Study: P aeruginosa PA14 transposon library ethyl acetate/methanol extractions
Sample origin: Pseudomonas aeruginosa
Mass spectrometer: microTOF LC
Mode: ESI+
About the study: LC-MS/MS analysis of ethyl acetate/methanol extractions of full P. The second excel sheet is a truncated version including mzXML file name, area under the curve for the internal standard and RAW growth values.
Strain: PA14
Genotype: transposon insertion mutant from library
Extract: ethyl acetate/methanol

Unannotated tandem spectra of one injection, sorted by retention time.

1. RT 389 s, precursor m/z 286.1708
# mass|relative abundance
122.097|0.06
146.058|0.27
147.066|0.14
158.068|0.06
159.064|0.05
174.055|0.17
175.062|1.00
176.070|0.09
185.082|0.05
186.050|0.83
187.060|0.08
188.067|0.21
189.075|0.08
198.112|0.05
200.067|0.13
201.086|0.06
202.100|0.04
212.104|0.12
214.117|0.07
215.095|0.05
272.198|0.06
284.288|0.05

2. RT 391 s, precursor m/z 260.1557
# mass|relative abundance
93.068|0.22
123.992|0.13
146.060|0.61
147.071|0.36
159.064|0.18
162.052|0.13
170.002|0.18
174.056|0.14
175.061|1.00
176.062|0.26
186.046|0.20
188.072|0.52
189.084|0.15
201.075|0.26
216.096|0.18
230.119|0.22
258.176|0.13

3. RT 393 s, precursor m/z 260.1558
# mass|relative abundance
106.035|0.09
130.069|0.09
132.076|0.09
133.060|0.08
146.053|0.14
147.067|0.07
148.086|0.06
162.060|0.09
175.063|1.00
176.065|0.28
186.066|0.09
187.056|0.07
188.072|0.09
189.071|0.10
198.911|0.09
202.092|0.09
210.076|0.11
234.179|0.07
258.153|0.12

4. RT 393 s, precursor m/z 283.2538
# mass|relative abundance
79.054|0.16
81.062|0.20
83.089|0.14
111.082|0.13
119.083|0.17
146.061|0.16
149.135|0.16
159.072|0.17
163.109|0.18
164.152|0.13
167.138|0.11
174.062|0.16
175.066|0.15
177.165|0.14
186.055|1.00
188.071|0.23
193.182|0.12
200.073|0.15
214.208|0.16
224.087|0.13
226.094|0.56
227.103|0.10

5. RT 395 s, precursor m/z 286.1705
# mass|relative abundance
121.064|0.06
156.079|0.07
159.067|0.10
162.052|0.06
168.071|0.08
172.069|0.05
174.051|0.08
175.061|0.69
176.069|0.22
177.089|0.06
185.071|0.06
186.054|1.00
187.058|0.16
188.070|0.51
195.065|0.07
198.085|0.07
200.073|0.18
201.084|0.06
214.082|0.05
215.095|0.05
225.128|0.08
273.207|0.07

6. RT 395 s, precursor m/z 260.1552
# mass|relative abundance
135.060|0.07
146.057|0.18
147.068|0.12
162.052|0.07
172.094|0.06
175.060|1.00
176.065|0.14
177.072|0.09
186.059|0.09
188.069|0.23
189.080|0.06
258.146|0.14

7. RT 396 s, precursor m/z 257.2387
# mass|relative abundance
130.077|0.36
147.064|0.45
159.072|0.29
160.070|0.39
175.063|1.00
186.092|0.31
187.056|0.44
188.069|0.66
189.075|0.68

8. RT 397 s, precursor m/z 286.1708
# mass|relative abundance
129.061|0.09
146.060|0.22
147.070|0.09
158.060|0.08
159.064|0.17
160.074|0.09
173.082|0.12
174.058|0.10
175.061|0.85
176.064|0.33
184.078|0.07
186.052|1.00
187.056|0.12
188.070|0.31
190.076|0.07
200.072|0.28
201.075|0.10
202.084|0.07
215.104|0.07
242.126|0.08
284.167|0.07
284.296|0.12

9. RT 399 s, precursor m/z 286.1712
# mass|relative abundance
95.083|0.07
120.049|0.05
146.057|0.07
147.063|0.15
159.072|0.04
160.078|0.06
162.052|0.04
174.082|0.09
175.063|0.55
176.067|0.18
184.069|0.05
186.054|1.00
187.060|0.12
188.069|0.33
198.094|0.10
200.075|0.08
201.075|0.04
202.084|0.14
215.085|0.06
228.093|0.14
268.162|0.06
284.334|0.10

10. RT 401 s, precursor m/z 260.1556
# mass|relative abundance
93.056|0.09
133.059|0.08
146.056|0.10
147.071|0.24
158.052|0.08
159.065|0.12
161.047|0.09
166.191|0.06
170.051|0.08
172.077|0.08
175.062|1.00
176.069|0.08
186.049|0.20
188.072|0.22
200.108|0.15
230.089|0.07
244.163|0.05

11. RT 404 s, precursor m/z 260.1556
# mass|relative abundance
130.069|0.10
133.052|0.09
146.058|0.19
147.070|0.34
159.067|0.12
162.052|0.12
170.084|0.13
172.077|0.09
175.062|1.00
176.066|0.07
186.052|0.26
187.055|0.11
188.071|0.17
189.071|0.13
193.048|0.10
200.108|0.11
210.122|0.08
258.151|0.09

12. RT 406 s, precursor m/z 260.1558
# mass|relative abundance
130.069|0.06
146.055|0.24
147.068|0.25
158.058|0.13
174.056|0.07
175.061|1.00
175.177|0.05
176.064|0.20
186.082|0.15
187.082|0.06
188.066|0.17
189.071|0.07
198.085|0.06
200.089|0.09
201.075|0.07
203.095|0.05
258.174|0.04
